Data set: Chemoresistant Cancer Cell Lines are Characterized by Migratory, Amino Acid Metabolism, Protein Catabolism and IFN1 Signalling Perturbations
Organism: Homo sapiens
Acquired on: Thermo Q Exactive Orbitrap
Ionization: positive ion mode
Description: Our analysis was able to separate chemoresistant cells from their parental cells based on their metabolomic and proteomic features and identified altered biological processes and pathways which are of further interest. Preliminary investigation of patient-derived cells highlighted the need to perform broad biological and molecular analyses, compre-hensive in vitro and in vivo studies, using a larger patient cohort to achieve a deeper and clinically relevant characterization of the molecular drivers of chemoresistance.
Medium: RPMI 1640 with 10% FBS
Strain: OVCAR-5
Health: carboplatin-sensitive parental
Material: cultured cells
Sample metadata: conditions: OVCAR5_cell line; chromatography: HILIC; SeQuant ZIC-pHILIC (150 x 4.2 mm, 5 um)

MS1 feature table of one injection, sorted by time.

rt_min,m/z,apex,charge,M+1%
16.25,913.7727,8.7e5,-,-
16.25,1012.7374,7.9e5,-,-
16.25,1021.7563,7.4e5,-,-
16.25,548.9090,6.1e5,-,-
16.26,128.9377,1.7e6,-,-
16.26,318.8851,6.2e5,-,-
16.28,170.0873,9.7e5,-,-
16.28,360.9231,6.7e5,-,-
16.29,413.8603,1.1e6,-,-
16.29,849.7990,8.6e5,-,-
16.29,164.0740,7.4e5,-,-
16.29,475.8279,6.0e5,-,-
16.31,128.9913,9.2e5,-,-
16.32,128.9706,2.6e6,-,-
16.32,145.0024,2.2e6,-,-
16.32,144.9600,1.7e6,-,-
16.32,144.9668,1.2e6,-,-
16.32,147.0006,8.9e5,-,-
16.34,1147.7310,6.9e5,-,-
16.34,349.9560,5.8e5,-,-
16.35,363.2445,8.9e5,-,-
16.35,464.9169,6.0e5,-,-
16.37,128.9393,1.6e6,-,-
16.37,128.9666,1.5e6,-,-
16.37,190.9540,1.4e6,-,-
16.38,128.9457,1.6e6,-,-
16.38,145.0055,1.1e6,-,-
16.38,720.7729,6.8e5,-,-
16.40,128.9639,2.1e6,-,-
16.40,144.9381,7.5e5,-,-
16.40,178.0862,5.8e5,-,-
16.42,209.9726,6.0e5,-,-
16.43,147.0012,7.7e5,-,-
16.45,145.0268,9.8e5,-,-
16.45,927.2873,5.7e5,-,-
16.48,131.9617,6.6e5,-,-
16.49,144.9703,2.4e6,-,-
16.49,144.9352,9.6e5,-,-
16.49,128.9151,8.9e5,-,-
16.51,370.0128,3.5e6,-,-
16.51,433.9333,9.2e5,-,-
16.51,1178.7283,5.7e5,-,-
16.52,144.9941,2.5e6,-,-
16.54,128.9458,1.9e6,-,-
16.55,145.0310,6.2e5,-,-
16.57,128.9402,8.2e5,-,-
16.58,611.0255,1.6e6,-,-
16.58,110.0714,1.5e6,-,-
16.58,200.9748,1.4e6,-,-
16.58,240.9671,1.1e6,-,-
16.58,203.0529,7.3e5,-,-
16.60,633.0081,1.1e6,-,-
16.60,306.9392,1.1e6,-,-
16.61,178.9929,1.5e6,-,-
16.64,589.0446,1.6e6,-,-
16.64,145.0048,1.4e6,-,-
16.64,584.0886,1.0e6,-,-
16.64,128.9163,5.9e5,-,-
16.66,144.9379,9.4e5,-,-
16.66,352.7546,7.1e5,-,-
16.67,654.9890,5.7e5,-,-
16.70,232.1405,6.1e5,-,-
16.70,145.0081,6.0e5,-,-
16.72,144.9590,2.1e6,-,-
16.72,128.9711,1.2e6,-,-
16.72,146.9925,1.1e6,-,-
16.72,146.9996,1.0e6,-,-
16.73,238.9147,9.7e5,-,-
16.78,217.9985,5.9e5,-,-
16.79,90.0915,6.4e5,-,-
16.79,176.0377,5.9e5,-,-
16.81,144.9632,2.3e6,-,-
16.81,145.0041,1.5e6,-,-
16.81,146.9707,1.0e6,-,-
16.81,146.9603,9.5e5,-,-
16.81,146.9964,9.2e5,-,-
16.81,128.9437,7.1e5,-,-
16.82,218.1249,1.8e6,-,-
16.82,147.0031,7.1e5,-,-
16.85,417.7748,9.2e5,-,-
16.85,295.9964,5.7e5,-,-
16.90,146.9646,6.1e5,-,-
16.90,449.0769,5.7e5,-,-
16.91,236.9170,3.8e6,-,-
16.91,415.7766,2.6e6,-,-
16.91,283.8179,1.6e6,-,-
16.91,502.7111,8.2e5,-,-
16.91,285.8169,6.5e5,-,-
16.91,191.0665,6.1e5,-,-
16.93,411.7800,2.2e6,-,-
16.93,427.0952,1.0e6,-,-
16.98,274.0146,7.2e5,-,-
17.02,146.9683,1.2e6,-,-
17.04,145.0292,9.3e5,-,-
17.08,148.0606,5.8e5,-,-
17.10,196.8844,1.2e6,-,-
17.10,144.9364,1.0e6,-,-
17.14,305.0979,3.1e6,-,-
17.14,327.0797,1.0e6,-,-
17.14,104.0707,9.9e5,-,-
17.16,145.0010,1.1e6,-,-
17.16,146.9997,6.7e5,-,-
17.17,243.6448,7.1e5,-,-
17.17,484.2766,6.8e5,-,-
17.19,170.0925,2.5e6,-,-
17.19,281.8202,1.2e6,-,-
17.19,442.1466,5.9e5,-,-
17.22,144.9630,1.3e6,-,-
17.23,674.0721,7.0e5,-,-
17.25,198.0973,2.9e6,-,-
17.25,236.0725,1.1e6,-,-
17.25,679.0658,6.2e5,-,-
17.25,171.1491,5.9e5,-,-
17.26,635.1410,1.5e6,1,31
17.26,675.0722,1.2e6,1,54
17.26,178.0587,1.2e6,-,-
17.26,323.0114,1.0e6,-,-
17.26,178.0862,9.4e5,-,-
17.28,243.1436,2.6e6,-,-
17.28,184.0736,1.7e6,-,-
17.28,371.0160,5.7e5,-,-
17.29,235.0808,1.9e6,-,-
17.29,145.0010,1.6e6,-,-
17.29,160.1809,7.6e5,-,-
17.33,315.1524,1.0e6,-,-
17.36,165.0880,7.3e5,-,-
17.37,453.8455,1.8e6,-,-
17.37,323.8506,1.4e6,-,-
17.37,145.0040,1.4e6,-,-
17.37,257.1513,7.7e5,-,-
17.39,276.1957,1.2e6,-,-
17.39,214.1001,7.1e5,-,-
17.43,157.0802,2.2e6,-,-
17.43,349.7662,6.2e5,-,-
17.45,145.9793,2.9e6,-,-
17.45,308.0913,2.3e6,-,-
17.45,681.5166,1.1e6,-,-
17.45,123.0553,1.0e6,-,-
17.45,227.6771,9.3e5,-,-
17.45,120.9823,6.6e5,-,-
17.46,391.2840,7.0e5,-,-
17.46,504.7092,5.6e5,-,-
17.51,327.8468,9.4e5,-,-
17.52,144.9627,1.6e6,-,-
17.54,145.0304,6.7e5,-,-
17.60,132.0655,7.4e5,-,-
17.62,337.1717,2.6e6,-,-
17.62,508.0037,1.6e6,-,-
17.62,144.9667,1.6e6,-,-
17.62,145.0009,1.2e6,-,-
17.63,277.1029,8.6e5,-,-
17.66,356.2793,6.1e5,-,-
17.69,132.1020,1.7e6,-,-
17.69,331.2541,1.1e6,-,-
17.71,276.7278,1.8e6,-,-
17.75,144.9623,1.5e6,-,-
17.75,175.1192,1.1e6,-,-
17.75,262.9069,5.9e5,-,-
17.77,145.0049,1.1e6,-,-
17.77,146.9595,7.0e5,-,-
17.78,288.2534,8.9e5,-,-
17.78,144.9347,8.5e5,-,-
17.78,405.1909,7.7e5,-,-
17.78,211.9131,5.9e5,-,-
17.80,144.9981,2.0e6,-,-
17.80,146.9965,8.0e5,-,-
17.81,471.3749,2.8e6,-,-
17.81,341.7638,2.1e6,-,-
17.83,189.1792,8.9e5,-,-
17.83,145.8695,5.8e5,-,-
17.85,413.2887,9.7e5,-,-
17.85,263.0874,8.9e5,-,-
17.86,147.0006,6.6e5,-,-
17.88,249.0717,2.5e6,-,-
17.88,145.0013,1.4e6,-,-
17.88,144.9578,9.7e5,-,-
17.89,145.0301,8.6e5,-,-
17.91,271.0537,7.9e5,-,-
17.92,229.1813,6.6e5,-,-
17.94,123.9645,2.6e6,-,-
17.94,164.9815,8.2e5,-,-
17.94,100.0755,7.5e5,-,-
17.94,195.1224,6.2e5,-,-
17.95,121.9582,8.9e5,-,-
17.95,242.8803,8.0e5,-,-
17.97,328.8417,1.6e6,-,-
17.98,212.8971,1.0e6,-,-
17.98,180.9042,8.4e5,-,-
18.00,209.1650,6.2e5,-,-
18.01,106.0865,2.4e6,-,-
18.04,144.9941,3.1e6,-,-
18.04,146.9925,1.3e6,-,-
18.04,131.1180,1.2e6,-,-
18.04,349.2646,1.2e6,-,-
18.04,162.9846,1.1e6,-,-
18.06,144.9650,1.8e6,-,-
18.06,147.9775,1.7e6,-,-
18.06,325.8489,1.6e6,-,-
18.06,146.9611,8.3e5,-,-
18.06,331.7557,6.3e5,-,-
18.08,145.0043,1.6e6,-,-
18.08,147.0039,7.1e5,-,-
18.08,100.0758,6.3e5,-,-
18.11,144.9276,1.8e6,-,-
18.15,144.9917,3.1e6,-,-
18.15,455.3495,2.1e6,-,-
18.15,146.9897,1.5e6,-,-
18.15,188.1157,1.1e6,-,-
18.17,94.9297,1.4e6,-,-
18.17,145.0270,9.9e5,-,-
18.18,144.9597,1.3e6,-,-
18.18,244.8785,7.9e5,-,-
18.21,144.9369,1.1e6,-,-
18.21,618.1991,6.7e5,-,-
18.23,145.0015,2.5e6,-,-
18.23,144.9660,2.2e6,-,-
18.23,146.9999,1.0e6,-,-
18.23,146.9638,9.4e5,-,-
18.24,298.0968,1.1e6,-,-
18.27,146.9852,2.1e6,-,-
18.29,145.0255,7.9e5,-,-
18.30,696.5373,1.6e6,-,-
18.30,100.0760,7.3e5,-,-
18.34,617.9481,6.7e5,-,-
18.37,398.1682,2.8e6,-,-
18.38,618.0726,6.5e5,-,-
18.46,194.1175,1.6e6,-,-
18.46,210.8989,1.3e6,-,-
18.46,399.1635,8.6e5,-,-
18.50,96.9279,1.6e6,-,-
18.52,144.9603,1.9e6,-,-
18.52,145.0075,8.4e5,-,-
18.52,146.9586,8.1e5,-,-
18.56,145.0292,8.9e5,-,-
18.63,259.0251,2.0e6,-,-
18.63,261.0232,9.0e5,-,-
18.64,96.9279,2.7e6,-,-
18.69,838.6111,6.3e5,-,-
18.70,252.0478,1.7e6,-,-
18.73,306.9019,1.2e6,-,-
18.75,268.9459,2.0e6,-,-
18.75,618.0727,8.3e5,-,-
18.76,350.7537,1.5e6,-,-
18.76,210.0609,1.3e6,-,-
18.76,512.7123,6.5e5,-,-
18.78,378.2149,8.2e5,-,-
18.78,176.8686,7.5e5,-,-
18.78,144.9340,5.9e5,-,-
18.79,268.8085,2.3e6,-,-
18.79,145.0057,9.4e5,-,-
18.79,146.9591,6.2e5,-,-
18.81,214.8403,1.3e6,-,-
18.84,270.8064,8.2e5,-,-
18.84,198.9231,7.0e5,-,-
18.84,352.7526,6.1e5,-,-
18.85,265.1312,3.2e6,-,-
18.85,144.9728,2.1e6,-,-
18.85,492.3031,2.1e6,-,-
18.85,360.2385,1.5e6,-,-
18.85,251.0544,1.2e6,-,-
18.85,288.0069,7.2e5,-,-
18.87,411.1889,2.0e6,-,-
18.87,238.8756,1.0e6,-,-
18.87,162.8996,7.7e5,-,-
18.88,177.8787,8.8e5,-,-
18.88,147.0001,7.7e5,-,-
18.90,146.9682,1.0e6,-,-
18.91,206.1520,1.4e6,-,-
18.91,440.7868,1.2e6,-,-
18.91,243.9806,8.6e5,-,-
18.93,298.8134,1.1e6,-,-
18.93,414.7436,8.9e5,-,-
18.96,717.4670,3.4e6,1,43
18.97,138.9196,2.7e6,-,-
18.97,538.7452,1.8e6,-,-
18.97,370.7534,1.3e6,-,-
18.97,478.7425,1.1e6,-,-
18.97,676.6555,1.0e6,-,-
18.97,145.0291,8.7e5,-,-
18.97,174.8959,7.9e5,-,-
18.99,640.6993,1.3e6,-,-
19.00,340.8292,1.4e6,-,-
19.00,180.8717,1.0e6,-,-
19.00,144.1035,5.8e5,-,-
19.00,452.7006,5.6e5,-,-
19.02,438.7883,3.3e6,-,-
19.02,145.0049,1.2e6,-,-
19.02,212.8520,9.0e5,-,-
19.02,840.6091,6.3e5,-,-
19.02,360.8140,5.9e5,-,-
19.04,96.9279,3.9e6,-,-
19.04,378.7857,1.9e6,-,-
19.04,216.8678,1.2e6,-,-
19.04,738.6566,1.1e6,-,-
19.05,638.7009,2.3e6,-,-
19.05,476.7443,2.3e6,-,-
19.05,719.4690,6.4e5,-,-
19.05,140.9175,5.8e5,-,-
19.07,278.8295,1.9e6,-,-
19.07,576.7007,7.6e5,-,-
19.07,372.7519,6.5e5,-,-
19.07,168.9226,6.2e5,-,-
19.07,146.9962,5.9e5,-,-
19.08,145.0016,1.7e6,-,-
19.08,316.7853,1.7e6,-,-
19.08,540.7439,9.4e5,-,-
19.08,147.0000,6.9e5,-,-
19.10,234.8399,1.3e6,-,-
19.10,838.6104,8.2e5,-,-
19.11,493.3008,8.0e5,-,-
19.13,359.7389,3.7e6,1,15
19.13,617.9475,9.0e5,-,-
19.13,740.6539,7.4e5,-,-
19.14,144.9632,2.1e6,-,-
19.14,145.0050,1.8e6,-,-
19.14,146.9610,9.6e5,-,-
19.17,146.9638,6.7e5,-,-
19.23,146.9706,8.5e5,-,-
19.23,145.0258,6.4e5,-,-
19.34,146.9576,8.7e5,-,-
19.34,147.0001,6.8e5,-,-
19.36,205.1549,1.6e6,-,-
19.36,144.9584,1.2e6,-,-
19.36,192.1385,5.8e5,-,-
19.43,144.9597,9.4e5,-,-
19.51,144.9665,1.4e6,-,-
19.52,145.0034,1.6e6,-,-
19.52,599.4015,1.2e6,-,-
19.52,387.2486,8.2e5,1,39
19.52,697.5391,7.6e5,-,-
19.52,147.0018,7.4e5,-,-
19.52,146.9621,6.7e5,-,-
19.54,349.2646,1.2e6,-,-
19.54,145.0269,9.3e5,-,-
19.54,706.2254,8.2e5,-,-
19.54,260.1969,7.3e5,-,-
19.55,265.1117,2.1e6,-,-
19.55,823.7601,6.1e5,-,-
19.57,144.9344,7.4e5,-,-
19.60,714.8088,6.5e5,-,-
19.63,114.0915,2.7e6,1,10
19.63,618.1988,1.6e6,-,-
19.63,132.1214,1.5e6,-,-
19.66,374.2366,2.3e6,1,18
19.68,714.6405,9.3e5,-,-
19.68,617.6974,8.0e5,-,-
19.68,766.7005,6.8e5,-,-
19.71,618.3245,8.7e5,-,-
19.71,712.1481,7.6e5,-,-
19.74,712.0066,7.4e5,-,-
19.77,144.9590,1.3e6,-,-
19.78,617.9473,1.2e6,-,-
19.78,705.9378,6.0e5,-,-
19.83,618.1997,1.4e6,-,-
19.86,250.0379,8.7e5,-,-
19.87,706.0814,6.7e5,-,-
19.87,706.3674,6.2e5,-,-
19.90,706.2253,8.4e5,-,-
19.95,146.9609,5.7e5,-,-
19.97,145.0044,1.7e6,-,-
19.97,712.0790,9.0e5,-,-
19.97,147.0030,7.8e5,-,-
19.98,144.9373,7.7e5,-,-
20.04,618.0734,1.1e6,-,-
20.06,146.9851,1.8e6,-,-
20.06,712.0789,1.5e6,-,-
20.07,617.9478,1.5e6,-,-
20.09,766.8512,1.1e6,-,-
20.09,618.1987,1.1e6,-,-
20.10,701.4927,7.2e5,-,-
20.10,209.9148,5.8e5,-,-
20.15,830.6729,5.8e5,-,-
20.17,144.9620,1.4e6,-,-
20.18,145.0012,1.4e6,-,-
20.20,360.0326,2.3e6,-,-
20.20,175.1192,7.5e5,-,-
20.21,344.0586,1.1e6,-,-
20.21,621.6942,8.7e5,-,-
20.23,369.2494,2.7e6,1,20
20.23,710.0773,2.3e6,-,-
20.23,234.0771,1.8e6,-,-
20.23,304.0661,5.7e5,-,-
20.24,185.1284,1.3e6,2,36
20.26,710.2203,2.0e6,-,-
20.26,621.1937,1.7e6,-,-
20.26,621.5693,1.4e6,-,-
20.26,617.8234,1.4e6,-,-
20.26,243.1579,9.9e5,-,-
20.27,144.9630,2.0e6,-,-
20.27,146.9607,8.5e5,-,-
20.27,828.4217,8.3e5,-,-
20.27,179.1284,7.6e5,-,-
20.29,144.9276,1.1e6,-,-
20.32,357.2494,1.3e6,-,-
20.34,351.2502,1.7e6,-,-
20.34,828.2555,8.8e5,-,-
20.37,709.7912,1.8e6,-,-
20.37,621.3183,1.7e6,-,-
20.37,766.6221,6.1e5,-,-
20.38,621.1932,1.7e6,-,-
